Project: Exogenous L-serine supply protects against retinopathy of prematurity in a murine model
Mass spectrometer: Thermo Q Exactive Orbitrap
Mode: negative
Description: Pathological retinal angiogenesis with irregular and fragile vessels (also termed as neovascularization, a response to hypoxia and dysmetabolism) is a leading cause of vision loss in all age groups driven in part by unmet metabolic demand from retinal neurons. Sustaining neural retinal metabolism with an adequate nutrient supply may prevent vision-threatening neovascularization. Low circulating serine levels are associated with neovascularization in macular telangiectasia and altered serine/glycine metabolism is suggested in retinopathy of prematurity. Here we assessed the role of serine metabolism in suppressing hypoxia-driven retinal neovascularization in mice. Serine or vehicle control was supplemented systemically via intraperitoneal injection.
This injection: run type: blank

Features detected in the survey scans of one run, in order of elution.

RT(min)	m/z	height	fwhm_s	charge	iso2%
22.05	326.850	2.0e5	19	1	13
22.05	144.974	1.8e5	25	-	-
22.05	139.974	9.2e4	35	-	-
22.05	222.884	8.3e4	28	-	-
22.05	206.948	6.2e4	11	-	-
22.05	284.897	5.7e4	14	-	-
22.05	80.010	4.3e4	13	-	-
22.05	272.920	3.7e4	13	-	-
22.08	162.958	2.4e6	14	1	1
22.08	204.912	1.8e6	18	1	6
22.08	122.966	1.3e6	15	1	-
22.08	188.938	1.1e6	14	1	1
22.08	178.933	8.3e5	17	1	6
22.08	182.930	4.9e5	25	1	6
22.08	140.977	3.4e5	14	-	-
22.08	260.878	3.4e5	21	1	13
22.08	350.869	2.0e5	14	1	6
22.08	294.902	1.9e5	11	1	-
22.08	268.923	1.6e5	11	-	-
22.08	334.895	1.4e5	11	1	-
22.08	366.843	1.2e5	21	1	-
22.08	416.840	1.0e5	14	1	5
22.08	96.987	8.2e4	14	-	-
22.08	432.814	8.2e4	26	-	-
22.08	200.940	7.2e4	20	-	-
22.08	156.951	6.9e4	15	-	-
22.08	288.894	5.6e4	15	-	-
22.08	400.866	5.2e4	11	-	-
22.14	220.886	6.1e5	29	1	1
22.39	185.089	4.7e4	18	-	-
22.39	382.817	3.9e4	89	-	-
22.42	145.097	9.8e5	22	1	-
22.44	153.111	9.9e4	21	-	-
22.44	149.993	5.7e4	221	-	-
22.65	131.081	1.1e5	20	1	-
22.67	173.103	4.3e5	23	1	-
22.74	183.111	1.4e5	23	-	-
22.85	114.935	1.5e5	18	-	-
23.06	114.935	1.5e5	7	-	-
23.15	114.935	1.5e5	44	-	-
23.24	126.904	8.3e4	853	-	-
23.41	194.904	1.1e5	242	-	-
23.71	107.035	8.4e4	94	-	-
23.91	114.935	1.4e5	7	1	-
24.01	194.867	7.7e4	281	-	-
24.05	114.935	1.4e5	12	-	-
24.10	194.938	6.3e4	53	-	-
24.24	194.938	6.8e4	11	-	-
24.49	114.935	1.2e5	5	-	-
24.54	194.938	7.7e4	17	-	-
24.70	194.938	8.1e4	6	-	-
24.74	94.996	3.7e4	14	-	-
24.79	114.935	1.3e5	11	-	-
24.97	114.935	1.4e5	14	-	-
25.02	94.996	3.8e4	22	-	-
25.11	94.996	4.0e4	14	-	-
25.16	194.938	9.9e4	34	-	-
25.25	114.935	1.4e5	15	-	-
25.41	94.962	3.8e4	12	-	-
25.75	114.935	1.3e5	25	-	-
25.85	114.935	1.2e5	6	-	-
25.91	94.962	3.8e4	23	-	-
25.94	114.935	1.2e5	21	-	-
26.01	156.943	7.9e4	138	-	-
26.03	94.996	4.1e4	15	-	-
26.35	94.996	4.0e4	15	-	-
26.37	114.935	1.2e5	18	-	-
26.49	94.963	3.8e4	8	-	-
26.60	94.962	4.0e4	23	-	-
26.69	114.935	1.3e5	18	-	-
26.76	94.996	4.2e4	25	-	-
26.88	94.963	3.9e4	21	-	-
26.92	156.943	8.3e4	85	-	-
27.08	76.969	9.3e5	266	-	-
27.08	114.935	1.2e5	88	-	-
27.11	194.904	9.6e4	38	-	-
27.15	94.962	4.0e4	14	-	-
27.22	94.996	4.1e4	20	-	-
27.54	156.943	8.3e4	33	-	-
27.65	194.904	9.0e4	12	-	-
27.70	126.904	6.3e4	30	-	-
27.88	94.962	4.1e4	26	-	-
28.11	94.996	4.0e4	15	-	-
28.23	94.963	4.2e4	45	-	-
28.45	114.935	9.5e4	62	-	-
28.77	94.996	4.1e4	27	-	-
28.91	126.904	6.4e4	99	-	-
29.34	94.996	4.2e4	6	-	-
29.51	94.962	4.0e4	29	-	-
29.55	94.996	4.0e4	8	-	-
29.60	194.904	9.8e4	111	-	-
29.73	194.904	9.4e4	8	-	-
